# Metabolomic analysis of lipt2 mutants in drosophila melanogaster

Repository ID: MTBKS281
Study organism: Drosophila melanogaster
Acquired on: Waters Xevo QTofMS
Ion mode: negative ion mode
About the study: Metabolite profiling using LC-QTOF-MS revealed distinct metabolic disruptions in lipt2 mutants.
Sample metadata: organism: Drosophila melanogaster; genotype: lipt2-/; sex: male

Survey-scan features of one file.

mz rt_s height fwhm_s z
129.019 495 8.0e1 20 -
603.006 496 5.9e1 7 -
197.811 496 3.3e1 8 -
280.131 497 3.3e1 14 -
158.990 498 3.8e1 23 -
128.957 499 3.0e1 13 -
72.945 500 3.2e1 38 -
175.023 500 5.3e1 3 -
87.009 500 4.5e1 5 -
147.065 501 4.1e1 4 -
606.074 502 1.9e2 5 -
644.025 502 5.3e1 4 1
132.946 508 3.2e1 59 -
169.050 509 1.1e2 23 -
158.988 512 3.7e1 12 -
158.992 518 3.9e1 9 -
217.005 519 6.1e1 17 -
173.009 526 4.7e1 6 -
129.019 526 4.2e1 9 -
191.094 526 3.9e1 16 -
183.047 530 4.3e1 4 -
247.040 531 1.0e2 6 -
217.004 534 5.0e1 24 -
115.040 536 3.4e1 15 -
158.989 537 4.3e1 41 -
158.992 548 3.7e1 14 -
132.946 555 3.3e1 5 -
426.020 565 9.3e2 5 1
463.977 565 1.4e2 6 -
499.952 565 4.3e1 5 -
72.945 565 3.9e1 15 -
70.948 567 4.5e1 91 -
182.045 571 1.5e2 6 1
155.070 574 4.6e1 8 -
217.004 575 3.7e1 6 -
217.007 578 3.7e1 5 -
187.059 581 3.9e1 8 -
175.060 585 4.4e1 8 -
132.946 586 3.8e1 22 -
158.990 587 4.6e1 31 -
143.034 590 1.5e2 12 1
99.045 592 4.3e1 11 -
217.000 594 4.1e1 11 -
129.092 600 6.5e1 9 -
112.986 600 3.3e1 13 -
173.081 602 5.2e1 9 -
72.945 605 3.4e1 94 -
157.995 605 3.1e1 21 -
462.071 605 4.7e1 3 -
204.028 606 4.7e1 5 -
132.948 607 3.9e1 27 -
132.943 608 3.2e1 8 -
158.987 614 4.2e1 8 -
217.002 614 3.9e1 14 -
158.989 615 4.3e1 20 -
157.991 619 3.1e1 8 -
217.008 622 3.6e1 8 -
132.946 626 3.3e1 20 -
189.077 632 3.0e1 6 -
154.088 633 5.8e1 6 -
181.069 635 3.6e1 11 -
188.036 636 4.8e1 4 -
158.991 640 4.3e1 6 -
175.097 642 6.9e1 14 1
217.004 645 3.5e1 21 -
156.990 649 4.6e2 643 -
217.001 649 3.3e1 8 -
142.975 654 1.2e2 235 -
228.125 655 5.7e1 3 -
272.114 655 5.3e1 5 -
121.029 656 4.2e1 8 -
165.019 656 1.5e2 6 -
173.082 656 9.2e1 4 1
158.988 659 4.9e1 23 -
238.892 661 2.1e2 4 -
132.948 662 3.1e1 6 -
280.131 666 7.8e1 9 1
244.157 666 6.7e1 8 -
132.944 667 3.4e1 4 -
155.070 668 2.8e2 10 1
111.081 668 1.0e2 11 -
144.065 672 3.5e1 7 -
158.992 676 4.0e1 6 -
112.987 680 3.7e1 8 -
181.069 681 3.2e1 19 -
183.028 681 3.1e1 5 -
195.814 684 3.4e1 6 -
201.111 686 3.4e1 6 -
132.946 687 3.6e1 20 -
157.086 688 2.9e2 7 -
158.990 688 4.3e1 10 -
170.081 689 1.3e2 6 -
72.944 689 3.9e1 109 -
70.947 690 4.2e1 141 -
505.989 691 3.3e2 4 1
195.811 691 6.4e1 6 -
217.107 691 7.0e1 4 -
197.809 692 7.5e1 10 -
543.940 692 4.8e1 6 -
171.066 696 4.2e1 6 -
127.002 699 9.5e1 16 -
181.071 699 3.3e1 26 -
313.216 701 6.3e1 4 -
175.096 701 3.8e1 6 -
170.081 704 6.8e1 7 -
127.001 707 1.1e2 193 -
132.949 708 3.6e1 10 -
112.987 715 3.9e1 26 -
239.108 715 4.3e1 6 -
203.128 716 4.2e2 4 1
239.104 716 6.2e1 4 -
142.977 718 1.1e2 5 -
158.992 721 4.2e1 11 -
155.071 721 3.2e1 25 1
142.975 727 1.3e2 34 -
158.988 727 4.9e1 29 -
170.084 728 8.4e1 6 -
288.110 728 7.3e1 5 1
240.120 728 4.7e1 4 -
181.073 728 3.1e1 11 -
170.080 729 7.6e1 6 -
142.020 734 3.3e1 44 -
198.113 745 4.8e1 3 1
766.101 748 5.5e1 6 -
187.097 750 1.0e2 4 -
128.959 753 3.8e1 183 -
135.045 755 4.4e2 5 -
158.988 756 4.1e1 9 -
887.905 762 3.8e1 4 -
101.024 763 6.2e1 6 1
209.082 764 1.4e2 4 -
200.098 765 3.0e1 8 -
155.069 766 5.1e1 6 -
119.035 773 3.2e1 32 -
128.959 776 4.3e1 15 -
158.988 782 4.3e1 20 -
209.081 783 9.7e1 4 -
70.947 783 3.6e1 46 -
235.061 784 5.9e1 4 -
186.114 784 4.0e1 6 -
181.070 786 3.2e1 18 -
171.098 790 6.7e1 6 -
168.988 791 4.3e2 5 -
212.978 791 4.2e2 5 1
158.989 793 4.4e1 10 -
112.985 794 4.2e1 81 -
158.992 800 3.8e1 8 -
189.056 803 3.1e1 7 -
163.076 804 2.7e2 5 1
112.986 806 4.2e1 11 -
128.959 809 4.8e1 64 -
159.100 810 1.9e2 4 -
127.001 811 1.3e2 106 -
142.975 811 1.3e2 110 1
229.143 811 2.0e2 3 1
59.015 811 1.8e2 682 -
229.146 812 1.7e2 6 1
191.036 813 4.3e1 6 1
158.991 820 4.2e1 4 -
181.070 821 3.4e1 19 -
141.016 826 3.6e2 391 -
383.299 839 4.8e1 6 -
158.991 839 3.7e1 25 -
373.263 840 8.5e1 6 -
397.314 840 5.5e1 6 -
415.164 841 7.6e1 4 -
112.986 841 5.5e1 44 -
264.139 842 6.9e1 6 -
274.168 843 5.2e1 4 -
156.101 843 5.1e1 4 -
288.181 843 3.0e1 7 -
153.055 843 5.0e1 4 -
119.034 844 3.0e1 53 -
241.156 847 4.2e1 5 -
181.070 847 3.0e1 14 -
371.135 848 3.7e1 4 -
127.075 849 3.2e1 5 -
435.106 851 1.8e2 4 -
128.958 852 4.0e1 19 -
262.976 853 1.2e2 4 -
218.987 853 1.0e2 4 -
242.139 856 1.4e2 4 -
198.150 856 5.0e1 4 -
101.024 857 6.6e1 5 -
351.195 857 3.4e1 9 -
73.030 857 1.4e2 3 -
159.045 857 1.4e2 6 -
101.023 857 7.0e1 6 -
272.184 857 4.7e1 3 -
226.144 858 3.4e2 4 -
299.235 859 5.5e1 4 -
267.101 860 1.3e2 4 -
241.148 860 5.3e1 7 -
129.091 860 4.1e1 6 -
240.161 862 1.2e2 5 -
182.989 862 5.2e1 12 -
241.154 862 5.0e1 6 -
185.117 863 1.7e2 3 -
244.160 864 8.6e1 5 -
156.102 864 3.7e1 5 -
313.181 865 3.4e1 6 -
209.083 867 1.5e2 5 -
269.139 867 7.4e1 3 -
226.145 867 3.8e1 10 -
312.970 867 5.8e1 3 -
200.098 867 4.6e1 8 -
181.070 867 3.5e1 15 -
316.908 868 1.1e2 3 -
255.167 868 3.6e1 4 -
217.049 869 9.4e1 18 -
257.177 870 8.4e1 6 -
219.047 870 3.1e1 7 -
253.145 871 1.9e2 4 -
177.091 873 8.7e1 4 -
299.231 873 8.0e1 4 -
309.170 873 6.9e1 4 -
187.132 874 2.4e3 4 1
141.091 874 1.1e3 4 1
223.109 874 9.5e1 4 -
330.240 874 3.6e1 6 -
342.193 874 9.3e1 3 -
112.986 874 5.5e1 40 -
143.107 875 7.9e2 4 1
300.182 875 1.4e2 4 -
318.973 875 5.0e1 4 -
362.967 876 6.2e1 4 -
272.185 876 4.7e1 5 -
451.278 876 4.6e1 8 -
215.160 876 4.1e1 4 -
259.188 876 4.0e1 5 -
453.292 876 3.7e1 5 -
349.189 877 1.1e2 6 -
297.050 877 3.3e1 6 -
329.154 878 2.7e2 4 -
329.233 878 1.8e2 9 -
365.209 878 1.3e2 10 1
293.175 878 7.0e2 4 1
329.151 879 3.7e2 6 -
309.173 880 1.6e2 6 1
241.147 880 7.3e1 6 -
503.062 880 5.1e1 5 -
193.086 881 3.6e2 4 -
501.065 881 1.3e2 5 -
412.963 881 8.8e1 3 -
345.153 881 6.0e1 5 -
326.197 882 3.5e2 3 -
257.171 882 3.4e1 6 -
211.132 883 1.2e2 4 -
324.182 883 4.9e1 4 -
575.104 883 4.6e1 5 -
349.195 883 3.4e1 6 -
213.148 883 8.4e2 4 1
565.080 883 1.4e2 5 1
215.163 883 4.7e1 4 -
345.264 884 1.4e2 4 -
437.299 884 6.1e1 8 -
450.162 884 4.4e1 6 -
249.131 884 3.7e1 4 -
343.246 885 5.5e1 6 -
629.090 885 4.0e1 6 -
299.223 885 3.2e1 4 -
241.180 885 5.3e1 5 -
328.211 887 2.1e3 5 1
157.122 887 1.8e2 5 -
352.211 887 3.1e1 4 -
333.188 887 3.1e1 6 -
371.245 888 1.6e2 4 1
282.206 888 6.5e1 3 -
428.138 888 6.2e1 4 -
215.166 888 6.2e1 4 -
364.198 888 4.6e1 4 -
230.176 888 4.5e1 4 -
314.196 888 3.9e2 4 -
407.223 888 7.5e1 6 -
136.893 888 3.6e1 4 -
473.217 889 2.0e3 4 1
459.202 889 1.3e3 4 1
449.176 889 4.0e2 5 -
249.149 889 1.7e2 4 -
200.095 889 8.6e1 11 1
373.292 889 4.7e1 3 -
452.169 889 3.7e1 4 -
873.410 889 3.6e1 3 -
367.239 889 3.4e1 4 -
449.174 890 3.9e2 5 1
217.048 890 1.8e2 5 -
420.291 890 1.4e2 3 -
311.225 890 9.7e1 4 -
181.071 890 3.2e1 14 -
354.229 890 4.6e2 3 -
349.211 890 8.5e1 4 -
421.154 892 7.8e2 4 1
431.185 892 2.9e2 3 -
446.206 892 4.4e1 3 -
517.131 893 3.2e1 6 -
269.212 893 1.6e2 3 -
265.148 894 3.0e2 3 1
171.138 895 3.5e2 4 1
356.247 895 8.4e1 3 -
323.219 896 5.6e1 4 -
220.082 897 9.9e1 7 -
593.273 897 5.3e1 3 -
277.183 897 4.1e1 6 -
309.175 897 1.3e2 3 -
417.229 897 1.1e2 6 -
220.085 897 7.8e1 8 -
519.256 897 3.2e1 5 -
569.275 898 2.7e2 4 1
197.152 898 1.3e2 6 -
311.168 898 9.3e1 4 -
494.251 898 7.5e1 4 -
462.301 898 4.9e1 6 -
357.262 899 1.0e2 4 -
185.155 899 4.8e1 4 -
296.236 899 3.2e1 5 -
408.274 899 2.2e2 5 -
353.200 899 1.0e2 3 -
233.152 899 8.3e1 3 -
128.953 899 5.8e1 14 -
595.287 900 3.6e2 4 1
335.209 900 2.2e2 4 -
520.268 901 1.9e2 5 1
325.183 901 8.9e1 6 -
686.477 901 4.4e1 16 -
221.154 902 9.9e1 4 -
257.132 902 6.0e1 4 -
383.290 902 1.2e3 4 1
399.215 902 3.4e1 3 -
675.571 902 3.0e1 4 -
373.262 903 1.2e3 4 1
397.306 903 9.3e2 4 1
537.467 904 1.4e2 4 -
305.214 904 5.9e1 4 -
598.309 904 3.6e1 3 -
199.168 904 3.0e3 3 1
522.284 904 2.7e2 4 1
437.108 904 7.2e1 11 -
200.099 904 5.9e1 7 -
369.249 904 4.1e1 11 -
202.096 904 4.0e1 8 -
381.247 904 3.6e1 6 -
250.145 905 1.9e2 4 -
271.226 905 6.6e1 5 -
112.984 905 4.1e1 18 -
742.544 905 3.2e1 14 -
774.525 906 3.6e1 13 -
225.184 907 8.6e2 3 -
205.158 907 5.2e2 4 -
213.184 908 7.7e1 6 -
297.243 908 4.7e1 4 -
132.869 908 3.9e1 4 -
450.264 909 1.7e2 4 -
538.314 909 1.2e2 4 1
239.201 911 4.9e1 3 -
476.280 912 1.6e2 4 -
391.287 912 1.2e2 23 -
578.349 912 6.8e1 4 1
227.199 913 4.1e3 5 1
227.467 913 2.1e2 3 -
564.333 913 1.3e2 4 1
283.264 913 9.2e1 11 -
554.303 913 3.6e1 3 -
277.217 913 1.5e3 3 1
405.302 914 3.4e1 6 -
70.947 915 9.3e1 6 -
72.944 915 6.9e1 92 -
153.868 915 3.0e1 7 -
507.441 916 3.9e2 4 1
289.196 916 1.2e2 3 -
585.486 916 8.5e1 4 -
712.493 916 6.6e1 6 1
256.238 916 6.5e1 4 -
353.234 916 5.0e1 4 -
291.194 916 4.1e1 4 -
253.217 916 9.2e3 4 1
307.227 916 9.4e2 4 -
693.399 916 3.9e1 5 -
241.217 917 3.0e2 4 1
217.046 917 1.3e2 8 -
377.275 918 1.3e2 23 -
283.267 918 1.0e2 5 -
368.252 918 4.9e1 13 -
559.474 918 5.2e2 3 1
367.244 918 2.0e2 14 -
478.293 918 1.9e2 4 -
325.242 918 1.2e2 4 -
363.225 918 6.2e1 5 -
796.598 918 3.8e1 10 -
279.233 919 1.1e4 3 1
611.510 919 7.5e1 4 -
566.348 920 4.8e1 5 -
267.233 921 4.2e2 4 -
800.542 921 3.3e1 6 -
511.474 923 5.4e2 4 1
795.590 923 6.0e1 11 -
255.232 923 1.0e4 4 1
301.239 923 2.5e2 4 -
291.210 923 1.3e2 4 -
795.605 923 6.8e1 9 -
98.940 923 6.2e1 17 -
